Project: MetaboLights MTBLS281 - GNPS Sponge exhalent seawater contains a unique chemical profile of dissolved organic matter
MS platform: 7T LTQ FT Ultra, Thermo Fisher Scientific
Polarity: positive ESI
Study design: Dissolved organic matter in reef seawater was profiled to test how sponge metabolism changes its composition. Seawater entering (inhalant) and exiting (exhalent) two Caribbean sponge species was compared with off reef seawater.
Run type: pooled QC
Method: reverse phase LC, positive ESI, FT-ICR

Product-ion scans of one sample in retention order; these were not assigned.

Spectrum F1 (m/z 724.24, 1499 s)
#1 (707.0343 29)
#2 (706.1086 100)
#3 (692.1950 28)
#4 (689.0372 23)
#5 (684.1270 26)
#6 (683.2964 19)
#7 (681.2415 63)
#8 (677.2944 14)
#9 (668.0275 91)
#10 (652.5834 4)
#11 (621.8728 72)
#12 (604.3747 8)
#13 (603.4651 54)
#14 (583.2808 23)
#15 (554.7111 14)
#16 (548.4045 51)
#17 (537.0834 7)
#18 (512.4067 35)
#19 (483.1233 11)
#20 (477.9167 5)
#21 (457.0833 36)
#22 (447.0826 42)
#23 (441.1299 9)
#24 (428.3030 42)
#25 (391.2125 49)
#26 (364.0374 28)
#27 (361.9796 46)
#28 (349.0641 33)

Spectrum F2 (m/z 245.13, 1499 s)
#1 (231.1552 23)
#2 (227.7774 73)
#3 (227.0255 100)
#4 (218.1026 20)
#5 (217.1827 58)
#6 (216.1143 26)
#7 (215.1735 23)
#8 (213.0877 13)
#9 (209.0757 8)
#10 (203.1422 58)
#11 (202.0633 25)
#12 (201.1061 70)
#13 (200.1666 21)
#14 (199.0093 43)
#15 (188.0694 9)
#16 (187.0957 31)
#17 (185.1657 9)
#18 (184.0795 16)
#19 (176.1863 9)
#20 (175.2062 7)
#21 (174.1599 12)
#22 (173.2185 25)
#23 (168.1157 7)
#24 (163.0794 9)
#25 (161.1279 17)
#26 (160.1362 17)
#27 (158.1000 11)
#28 (157.1640 10)
#29 (148.8588 9)
#30 (145.9915 26)
#31 (140.0388 7)
#32 (137.0276 12)
#33 (133.0277 19)
#34 (124.0953 13)
#35 (121.9697 12)
#36 (121.1096 8)

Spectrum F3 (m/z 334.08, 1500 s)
#1 (334.0798 100)
#2 (317.0273 2)
#3 (316.0903 10)
#4 (315.1985 3)
#5 (306.2432 2)
#6 (305.1846 1)
#7 (304.2819 1)
#8 (302.1122 2)
#9 (301.2726 1)
#10 (298.3409 1)
#11 (291.1213 1)
#12 (290.1453 3)
#13 (289.0560 2)
#14 (288.1248 3)
#15 (287.1497 1)
#16 (276.0618 1)
#17 (275.2386 2)
#18 (274.1615 3)
#19 (272.1980 2)
#20 (258.2581 1)
#21 (248.2155 2)
#22 (246.1447 1)
#23 (244.0776 1)
#24 (243.2790 1)
#25 (234.0235 1)
#26 (224.1789 1)
#27 (220.0712 1)
#28 (217.1778 1)
#29 (215.1828 1)
#30 (209.2384 1)
#31 (205.9203 1)
#32 (203.1010 1)
#33 (192.0785 1)
#34 (187.8925 1)
#35 (177.1583 1)
#36 (136.1592 1)

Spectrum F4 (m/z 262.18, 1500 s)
#1 (247.1047 14)
#2 (245.8856 8)
#3 (245.0167 18)
#4 (244.0324 100)
#5 (235.1200 6)
#6 (234.1486 20)
#7 (232.1823 7)
#8 (230.1071 16)
#9 (229.2397 7)
#10 (220.1394 9)
#11 (219.2525 9)
#12 (218.2350 14)
#13 (217.0391 6)
#14 (216.1983 27)
#15 (206.0325 7)
#16 (205.1131 14)
#17 (204.2335 17)
#18 (203.0211 14)
#19 (202.1683 9)
#20 (200.8419 4)
#21 (193.1719 4)
#22 (190.0128 6)
#23 (189.0679 8)
#24 (188.0609 6)
#25 (179.9751 4)
#26 (179.0451 7)
#27 (176.0590 10)
#28 (174.0022 5)
#29 (173.0668 3)
#30 (169.0442 4)
#31 (166.1617 4)
#32 (164.0410 7)
#33 (161.0293 4)
#34 (151.8287 5)
#35 (149.1558 3)
#36 (146.1824 4)

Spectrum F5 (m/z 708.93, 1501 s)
#1 (708.9297 80)
#2 (691.2091 63)
#3 (690.1994 14)
#4 (677.4293 36)
#5 (673.1204 20)
#6 (665.1978 24)
#7 (649.8686 84)
#8 (641.5504 100)
#9 (640.7008 41)
#10 (637.8176 24)
#11 (611.4193 17)
#12 (606.3741 12)
#13 (592.4167 5)
#14 (591.2957 64)
#15 (589.4054 31)
#16 (572.6169 31)
#17 (568.2879 7)
#18 (551.1974 20)
#19 (518.1129 26)
#20 (498.1193 21)
#21 (467.2245 12)
#22 (463.1227 16)
#23 (448.6956 18)
#24 (442.9265 20)
#25 (441.4263 26)
#26 (435.1310 20)
#27 (427.3628 18)
#28 (410.1961 20)
#29 (394.1931 20)
#30 (379.2480 29)
#31 (375.3333 6)
#32 (345.1926 17)
#33 (343.1158 11)
#34 (312.2047 10)
#35 (284.9601 17)
#36 (276.9491 24)

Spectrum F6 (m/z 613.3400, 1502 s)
#1 (596.3227 42)
#2 (595.4983 58)
#3 (594.9174 100)
#4 (585.4942 36)
#5 (577.2688 23)
#6 (572.1130 20)
#7 (569.3629 60)
#8 (568.3948 26)
#9 (564.6207 43)
#10 (557.3360 17)
#11 (553.2493 12)
#12 (552.1207 15)
#13 (551.4276 12)
#14 (542.2839 18)
#15 (538.0986 17)
#16 (537.2865 12)
#17 (536.3904 39)
#18 (518.9437 46)
#19 (516.5374 15)
#20 (513.3404 19)
#21 (494.1716 16)
#22 (485.0148 19)
#23 (482.1546 15)
#24 (473.8869 53)
#25 (472.2141 22)
#26 (463.3481 21)
#27 (440.0597 15)
#28 (427.2771 13)
#29 (364.0583 23)
#30 (353.3270 22)
#31 (344.9872 19)
#32 (344.1108 16)
#33 (339.2267 16)
#34 (284.9908 27)
#35 (247.1584 20)
#36 (224.1268 13)

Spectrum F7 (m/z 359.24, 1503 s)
#1 (344.1965 22)
#2 (342.7928 16)
#3 (342.1537 57)
#4 (341.0674 100)
#5 (340.1105 51)
#6 (332.3422 16)
#7 (331.2276 32)
#8 (328.1912 10)
#9 (324.2962 13)
#10 (323.2928 15)
#11 (316.1514 14)
#12 (315.2406 21)
#13 (314.1508 26)
#14 (313.1846 20)
#15 (301.2139 21)
#16 (300.1855 25)
#17 (299.1480 14)
#18 (297.2380 13)
#19 (290.8799 14)
#20 (288.3187 11)
#21 (287.1739 11)
#22 (286.2216 11)
#23 (285.1093 11)
#24 (277.1247 9)
#25 (276.1142 25)
#26 (274.2350 12)
#27 (271.1113 8)
#28 (246.2070 13)
#29 (245.1134 17)
#30 (231.8677 9)
#31 (231.2030 9)
#32 (213.1040 11)
#33 (203.9827 13)
#34 (172.1787 11)
#35 (166.1573 9)
#36 (159.8991 14)

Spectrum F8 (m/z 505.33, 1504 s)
#1 (491.3092 23)
#2 (488.0961 100)
#3 (487.2296 91)
#4 (473.2655 17)
#5 (469.4499 43)
#6 (468.8817 24)
#7 (462.2797 15)
#8 (461.2351 98)
#9 (459.2517 78)
#10 (454.3796 18)
#11 (447.7995 33)
#12 (447.2462 21)
#13 (446.4372 37)
#14 (436.9792 18)
#15 (433.2086 24)
#16 (429.2164 20)
#17 (427.1096 23)
#18 (425.2325 41)
#19 (422.9868 39)
#20 (419.3221 28)
#21 (416.4705 18)
#22 (401.2683 16)
#23 (394.7930 23)
#24 (389.2677 23)
#25 (379.2821 20)
#26 (378.3091 18)
#27 (377.2827 23)
#28 (371.3896 20)
#29 (359.2488 15)
#30 (352.0576 18)
#31 (344.8928 15)
#32 (317.1685 14)
#33 (301.2991 15)
#34 (270.9210 20)
#35 (258.9382 21)
#36 (236.9715 16)

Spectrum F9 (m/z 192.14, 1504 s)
#1 (181.2043 6)
#2 (177.1338 57)
#3 (174.0917 100)
#4 (171.1979 13)
#5 (164.1486 74)
#6 (153.9707 4)
#7 (149.9846 85)
#8 (149.1071 35)
#9 (148.1662 23)
#10 (136.0750 27)
#11 (134.9569 7)
#12 (133.9980 14)
#13 (122.8802 6)
#14 (121.8761 22)
#15 (118.9577 11)
#16 (117.9322 15)
#17 (114.0528 5)
#18 (110.1132 30)
#19 (108.9607 7)
#20 (107.9543 8)
#21 (94.9683 5)
#22 (58.0192 21)

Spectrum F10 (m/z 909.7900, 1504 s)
#1 (891.0983 70)
#2 (866.0339 43)
#3 (781.3776 18)
#4 (775.4622 42)
#5 (721.6219 100)
#6 (663.1192 25)
#7 (620.4081 32)
#8 (613.3273 59)
#9 (602.0629 83)
#10 (575.2811 47)
#11 (563.2065 16)
#12 (547.4559 46)
#13 (546.2061 20)
#14 (514.6667 6)
#15 (496.1242 13)
#16 (494.2802 51)
#17 (491.5000 9)
#18 (464.3232 82)
#19 (445.2877 24)
#20 (434.9880 52)
#21 (387.4167 6)

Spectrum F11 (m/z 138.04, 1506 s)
#1 (123.1667 3)
#2 (121.0187 100)
#3 (120.0825 43)
#4 (110.0388 39)
#5 (96.0093 44)

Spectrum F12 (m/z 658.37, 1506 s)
#1 (641.1053 100)
#2 (640.2225 86)
#3 (631.4816 26)
#4 (630.9713 43)
#5 (617.2576 15)
#6 (615.3223 35)
#7 (614.1403 39)
#8 (599.0970 29)
#9 (591.0995 32)
#10 (588.5380 11)
#11 (579.5538 9)
#12 (572.8957 18)
#13 (561.1125 11)
#14 (547.0794 18)
#15 (543.4422 25)
#16 (512.2407 12)
#17 (497.1413 22)
#18 (489.2005 10)
#19 (482.0682 27)
#20 (455.0797 17)
#21 (453.0977 16)
#22 (445.2313 26)
#23 (442.9520 12)
#24 (413.9192 11)
#25 (403.8250 31)
#26 (399.3847 31)
#27 (380.2646 30)
#28 (371.2171 17)
#29 (365.0053 9)
#30 (353.0740 22)
#31 (342.0817 21)
#32 (338.2029 11)
#33 (336.0169 44)
#34 (332.0646 21)
#35 (267.2328 15)
#36 (212.9511 9)

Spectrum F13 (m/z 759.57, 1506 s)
#1 (750.2293 64)
#2 (742.2425 55)
#3 (741.4677 100)
#4 (724.1379 24)
#5 (715.5421 11)
#6 (701.2508 14)
#7 (699.2027 48)
#8 (697.4084 33)
#9 (689.3372 22)
#10 (679.5026 24)
#11 (645.1120 15)
#12 (639.5896 44)
#13 (632.7383 25)
#14 (626.2813 15)
#15 (622.7079 14)
#16 (616.4117 19)
#17 (603.4645 13)
#18 (592.9000 20)
#19 (588.4437 40)
#20 (557.0609 23)
#21 (556.4394 26)
#22 (540.5749 18)
#23 (536.2113 10)
#24 (529.5710 19)
#25 (508.9044 34)
#26 (479.2563 78)
#27 (452.9623 31)
#28 (449.3419 32)
#29 (425.4009 16)
#30 (421.1625 15)
#31 (409.8716 15)
#32 (395.2017 13)
#33 (364.9956 13)
#34 (360.3994 23)
#35 (339.8290 12)
#36 (319.9463 13)

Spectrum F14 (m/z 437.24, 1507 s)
#1 (427.7110 8)
#2 (420.1197 14)
#3 (419.1797 100)
#4 (418.1841 16)
#5 (410.0943 12)
#6 (408.8970 12)
#7 (404.2321 6)
#8 (402.2614 8)
#9 (395.9057 9)
#10 (394.2369 11)
#11 (393.1825 28)
#12 (392.4721 11)
#13 (391.0681 30)
#14 (379.2162 19)
#15 (378.1204 16)
#16 (376.2167 6)
#17 (375.4005 19)
#18 (374.7842 18)
#19 (367.3365 10)
#20 (366.2067 10)
#21 (363.3062 11)
#22 (362.3961 8)
#23 (345.1514 6)
#24 (338.1143 13)
#25 (336.1901 8)
#26 (329.8969 12)
#27 (324.2449 11)
#28 (307.0775 6)
#29 (305.3333 8)
#30 (265.0788 7)
#31 (241.1125 9)
#32 (228.1994 8)
#33 (207.0914 6)
#34 (194.1828 6)
#35 (187.9786 7)
#36 (185.9300 8)

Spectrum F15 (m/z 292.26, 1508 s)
#1 (278.1961 4)
#2 (276.9488 3)
#3 (275.1331 16)
#4 (274.2333 46)
#5 (264.2510 9)
#6 (263.2229 3)
#7 (262.1996 3)
#8 (260.0758 11)
#9 (257.1575 4)
#10 (250.2032 12)
#11 (249.0663 6)
#12 (248.0986 14)
#13 (247.1441 8)
#14 (246.1532 12)
#15 (236.1785 7)
#16 (235.1894 4)
#17 (234.0708 9)
#18 (233.1578 6)
#19 (232.0517 7)
#20 (229.9894 5)
#21 (228.0763 4)
#22 (224.9270 4)
#23 (222.1421 3)
#24 (221.2042 5)
#25 (220.2778 3)
#26 (219.1271 100)
#27 (218.2256 7)
#28 (210.0966 2)
#29 (205.1090 7)
#30 (204.1413 6)
#31 (199.8795 3)
#32 (187.2243 2)
#33 (164.2068 5)
#34 (160.1387 3)
#35 (150.1105 5)
#36 (149.0781 3)

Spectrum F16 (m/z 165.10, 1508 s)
#1 (150.1316 16)
#2 (148.1196 100)
#3 (147.0967 22)
#4 (137.1555 8)
#5 (123.9579 94)
#6 (123.0137 35)
#7 (122.0332 5)
#8 (120.0319 4)
#9 (108.9565 25)
#10 (58.9049 7)

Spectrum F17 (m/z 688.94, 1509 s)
#1 (671.9081 29)
#2 (671.3195 100)
#3 (669.9302 57)
#4 (646.3835 20)
#5 (645.2996 69)
#6 (643.9015 18)
#7 (643.2041 25)
#8 (620.0583 20)
#9 (604.0961 16)
#10 (591.2473 28)
#11 (581.6953 15)
#12 (573.4003 26)
#13 (568.9349 27)
#14 (561.3272 37)
#15 (553.3348 35)
#16 (546.1138 30)
#17 (539.1042 17)
#18 (535.9168 18)
#19 (513.1420 22)
#20 (508.2029 15)
#21 (499.3097 43)
#22 (492.4178 17)
#23 (488.4114 15)
#24 (462.3849 26)
#25 (456.3658 17)
#26 (453.3184 24)
#27 (429.3253 26)
#28 (411.4156 27)
#29 (392.4571 15)
#30 (372.3148 73)
#31 (367.1274 34)
#32 (354.2095 15)
#33 (333.2233 15)
#34 (316.7568 28)
#35 (279.2996 46)
#36 (243.2238 34)

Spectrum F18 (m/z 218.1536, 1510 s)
#1 (218.1510 100)
#2 (203.0412 4)
#3 (202.0340 1)
#4 (201.2584 3)
#5 (200.0801 13)
#6 (191.1713 1)
#7 (190.0226 4)
#8 (189.0107 2)
#9 (186.1146 3)
#10 (182.0023 1)
#11 (177.0583 2)
#12 (176.1541 9)
#13 (175.0516 2)
#14 (174.1509 4)
#15 (172.9523 4)
#16 (172.0711 1)
#17 (170.0061 1)
#18 (167.9527 4)
#19 (164.1138 2)
#20 (163.0865 1)
#21 (161.1857 3)
#22 (160.0656 5)
#23 (159.1780 1)
#24 (148.1544 3)
#25 (147.1748 1)
#26 (143.8616 1)
#27 (139.8809 1)
#28 (136.0227 2)
#29 (133.9708 2)
#30 (126.1564 5)
#31 (124.0997 2)
#32 (109.9166 1)
#33 (109.0291 1)
#34 (79.9513 1)

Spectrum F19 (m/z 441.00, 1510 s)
#1 (425.0992 17)
#2 (424.0669 35)
#3 (423.1099 100)
#4 (422.2161 72)
#5 (413.2012 19)
#6 (411.9838 13)
#7 (411.3678 13)
#8 (405.0609 38)
#9 (399.3833 12)
#10 (397.3434 39)
#11 (396.2462 52)
#12 (395.7275 16)
#13 (395.1928 36)
#14 (391.2384 14)
#15 (383.3448 13)
#16 (382.1168 27)
#17 (380.3327 22)
#18 (378.3245 43)
#19 (369.1305 20)
#20 (367.3676 24)
#21 (361.2581 25)
#22 (359.1877 20)
#23 (353.0142 20)
#24 (341.3352 12)
#25 (318.0685 16)
#26 (315.3344 14)
#27 (295.2955 14)
#28 (294.0498 11)
#29 (271.1975 15)
#30 (269.2837 15)
#31 (257.2035 17)
#32 (252.2757 16)
#33 (247.1987 12)
#34 (240.8777 11)
#35 (168.0851 13)
#36 (160.0487 13)

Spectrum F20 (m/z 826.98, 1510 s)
#1 (809.0861 56)
#2 (797.4062 21)
#3 (780.0355 13)
#4 (750.4941 48)
#5 (745.0794 40)
#6 (742.4758 100)
#7 (732.2498 31)
#8 (731.4161 22)
#9 (723.7120 9)
#10 (707.1134 69)
#11 (699.4460 17)
#12 (676.3052 10)
#13 (667.5393 56)
#14 (659.1893 12)
#15 (653.3694 18)
#16 (591.0049 29)
#17 (580.7745 16)
#18 (564.0685 28)
#19 (543.3159 44)
#20 (540.3333 7)
#21 (532.1575 27)
#22 (526.3512 47)
#23 (520.0045 20)
#24 (504.9411 75)
#25 (482.1979 18)
#26 (472.0555 60)
#27 (444.2222 35)
#28 (442.2869 9)
#29 (428.9848 30)
#30 (420.1997 48)
#31 (416.0386 9)
#32 (405.0729 27)
#33 (393.1998 15)
#34 (358.8938 11)
#35 (315.2093 14)
#36 (270.1321 10)

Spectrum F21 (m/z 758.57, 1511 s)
#1 (741.6184 17)
#2 (740.0732 60)
#3 (731.5818 27)
#4 (720.3967 28)
#5 (715.1614 48)
#6 (714.2494 71)
#7 (701.8776 44)
#8 (700.3679 17)
#9 (699.1176 45)
#10 (689.6195 15)
#11 (687.3187 31)
#12 (682.4482 26)
#13 (678.3341 53)
#14 (677.2373 95)
#15 (676.5355 20)
#16 (671.1502 36)
#17 (653.5001 17)
#18 (574.9214 35)
#19 (571.5132 39)
#20 (541.0443 100)
#21 (530.8489 34)
#22 (511.3401 34)
#23 (471.2772 26)
#24 (462.0967 34)
#25 (444.2603 31)
#26 (432.4359 42)
#27 (423.7513 28)
#28 (413.1922 60)
#29 (404.2443 33)
#30 (396.2789 18)
#31 (386.1099 19)
#32 (355.0794 44)
#33 (343.1170 18)
#34 (328.9680 18)
#35 (307.2772 16)
#36 (226.0749 32)

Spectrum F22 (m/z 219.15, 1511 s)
#1 (204.0992 6)
#2 (203.1611 100)
#3 (202.0649 21)
#4 (200.9964 49)
#5 (191.1384 33)
#6 (190.1410 5)
#7 (189.0291 21)
#8 (178.0154 8)
#9 (174.0869 8)
#10 (173.1304 10)
#11 (165.1220 2)
#12 (163.1062 12)
#13 (162.0876 16)
#14 (161.1483 11)
#15 (159.9465 5)
#16 (150.8971 5)
#17 (136.9471 7)
#18 (134.1354 4)
#19 (133.0322 3)
#20 (124.0850 5)
#21 (109.9402 4)
#22 (106.1017 5)
#23 (95.0927 3)

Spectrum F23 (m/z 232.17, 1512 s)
#1 (217.2118 21)
#2 (215.1046 23)
#3 (214.1217 100)
#4 (211.0201 9)
#5 (205.0784 7)
#6 (204.1193 40)
#7 (203.0750 11)
#8 (201.0144 14)
#9 (199.8512 18)
#10 (199.0594 6)
#11 (190.9737 15)
#12 (190.2261 56)
#13 (189.0833 53)
#14 (188.0970 38)
#15 (186.0732 19)
#16 (177.9095 7)
#17 (175.8808 9)
#18 (175.0566 17)
#19 (174.0087 8)
#20 (173.0829 6)
#21 (165.0251 7)
#22 (164.0817 6)
#23 (161.1168 13)
#24 (148.1847 7)
#25 (145.9277 11)
#26 (136.1152 10)
#27 (132.1370 7)
#28 (123.9226 6)
#29 (123.0723 5)
#30 (122.1317 5)
#31 (112.0034 5)
#32 (101.9813 6)

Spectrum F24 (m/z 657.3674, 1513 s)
#1 (657.3699 100)
#2 (640.3328 5)
#3 (639.4998 19)
#4 (638.6937 5)
#5 (630.3320 3)
#6 (613.4566 7)
#7 (598.5887 2)
#8 (585.2507 3)
#9 (582.7373 5)
#10 (581.0574 3)
#11 (574.0995 2)
#12 (570.6212 4)
#13 (569.5367 2)
#14 (558.9100 3)
#15 (558.0289 2)
#16 (553.3935 2)
#17 (531.0218 3)
#18 (530.2642 3)
#19 (529.2775 10)
#20 (525.4287 4)
#21 (518.1710 2)
#22 (517.4697 2)
#23 (481.0496 3)
#24 (471.3139 4)
#25 (469.2019 2)
#26 (460.9530 2)
#27 (454.2411 4)
#28 (453.6516 2)
#29 (421.1989 2)
#30 (379.3617 3)
#31 (336.0061 3)
#32 (321.0827 3)
#33 (299.2761 2)
#34 (287.2372 3)
#35 (273.9708 4)
#36 (225.1443 2)

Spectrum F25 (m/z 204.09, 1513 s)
#1 (189.1064 19)
#2 (187.0420 11)
#3 (185.9621 100)
#4 (177.1429 4)
#5 (176.1516 22)
#6 (171.2105 7)
#7 (169.0735 4)
#8 (167.9254 32)
#9 (163.1241 13)
#10 (162.1729 18)
#11 (161.1487 10)
#12 (156.9519 2)
#13 (148.0696 20)
#14 (147.0327 5)
#15 (146.1233 3)
#16 (145.0369 6)
#17 (138.1237 9)
#18 (137.0411 2)
#19 (136.1141 11)
#20 (133.8841 14)
#21 (130.9286 4)
#22 (127.0134 4)
#23 (126.0528 52)
#24 (122.1142 6)
#25 (121.1163 5)
#26 (107.9827 3)
#27 (105.9971 5)
#28 (96.0928 6)

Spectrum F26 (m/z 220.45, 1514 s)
#1 (206.1128 12)
#2 (205.1521 12)
#3 (204.1082 5)
#4 (203.0792 73)
#5 (202.0986 100)
#6 (197.2282 7)
#7 (192.1260 17)
#8 (191.0858 3)
#9 (190.1091 10)
#10 (189.1869 6)
#11 (187.9852 6)
#12 (180.1477 5)
#13 (178.1912 22)
#14 (177.1068 13)
#15 (176.1142 17)
#16 (175.1610 12)
#17 (173.9848 18)
#18 (164.9284 7)
#19 (164.0769 15)
#20 (162.8888 9)
#21 (162.0416 16)
#22 (161.0656 10)
#23 (153.1478 3)
#24 (152.0686 4)
#25 (151.0369 14)
#26 (148.9022 3)
#27 (147.9898 8)
#28 (145.9405 5)
#29 (139.9325 5)
#30 (136.0403 9)
#31 (134.1545 13)
#32 (132.1467 3)
#33 (122.1019 6)
#34 (109.0745 4)
#35 (108.1001 3)
#36 (95.0423 4)

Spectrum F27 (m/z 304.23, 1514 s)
#1 (290.2111 11)
#2 (289.1409 7)
#3 (288.2689 14)
#4 (287.2808 46)
#5 (286.1604 100)
#6 (276.2229 10)
#7 (275.2365 8)
#8 (274.0227 7)
#9 (273.1486 8)
#10 (272.0768 8)
#11 (268.2596 5)
#12 (263.2435 10)
#13 (262.1299 22)
#14 (261.1453 8)
#15 (260.1523 17)
#16 (257.9979 23)
#17 (248.2313 8)
#18 (245.1606 18)
#19 (244.0939 15)
#20 (242.1310 5)
#21 (233.0454 6)
#22 (232.0686 13)
#23 (228.0475 8)
#24 (220.2251 11)
#25 (218.1659 9)
#26 (216.2048 16)
#27 (213.1982 5)
#28 (205.0936 4)
#29 (204.0903 5)
#30 (202.1246 14)
#31 (200.9843 8)
#32 (159.1572 6)
#33 (150.0185 8)
#34 (139.9062 4)
#35 (121.8584 5)
#36 (107.8777 5)

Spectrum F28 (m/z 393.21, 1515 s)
#1 (379.3168 14)
#2 (376.1582 13)
#3 (375.1768 100)
#4 (374.2228 16)
#5 (373.3513 6)
#6 (365.1396 13)
#7 (363.1273 6)
#8 (357.2475 6)
#9 (356.1270 8)
#10 (352.3400 7)
#11 (351.2605 6)
#12 (349.2182 16)
#13 (347.8161 7)
#14 (346.9698 9)
#15 (337.2771 6)
#16 (336.3960 6)
#17 (333.9535 6)
#18 (331.0764 12)
#19 (323.1268 6)
#20 (321.2981 7)
#21 (311.2606 4)
#22 (308.2341 9)
#23 (295.3009 6)
#24 (288.2137 14)
#25 (281.0324 5)
#26 (277.3437 4)
#27 (261.2354 8)
#28 (251.0815 5)
#29 (241.1498 4)
#30 (240.0958 4)
#31 (233.1432 5)
#32 (231.2342 5)
#33 (230.1257 4)
#34 (225.0691 9)
#35 (205.0916 6)
#36 (171.1392 4)

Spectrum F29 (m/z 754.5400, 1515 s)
#1 (737.3875 27)
#2 (736.2419 9)
#3 (710.1709 23)
#4 (696.9780 19)
#5 (695.4539 100)
#6 (694.7007 23)
#7 (692.4546 5)
#8 (682.5377 11)
#9 (608.1425 18)
#10 (578.0758 12)
#11 (571.3851 43)
#12 (565.3463 9)
#13 (540.0318 12)
#14 (526.0494 13)
#15 (515.1260 7)
#16 (514.3470 13)
#17 (483.9520 6)
#18 (481.2433 12)
#19 (475.0679 15)
#20 (468.1218 4)
#21 (455.8850 6)
#22 (437.2346 8)
#23 (422.4845 17)
#24 (414.8163 18)
#25 (393.0303 5)
#26 (362.9890 40)
#27 (357.1193 8)
#28 (341.1172 16)
#29 (243.2219 5)

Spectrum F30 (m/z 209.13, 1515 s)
#1 (194.0446 3)
#2 (192.1165 16)
#3 (191.0050 100)
#4 (181.1079 10)
#5 (178.1297 8)
#6 (176.9932 6)
#7 (173.8256 4)
#8 (168.0483 33)
#9 (167.0868 33)
#10 (164.9453 9)
#11 (163.0759 8)
#12 (153.0078 2)
#13 (151.0240 9)
#14 (150.1539 16)
#15 (149.1061 7)
#16 (141.1237 3)
#17 (124.9377 8)
#18 (122.9945 14)
#19 (120.9975 5)
#20 (110.9418 8)
#21 (108.0381 4)
#22 (107.0081 8)
#23 (94.9692 3)
#24 (82.9200 6)
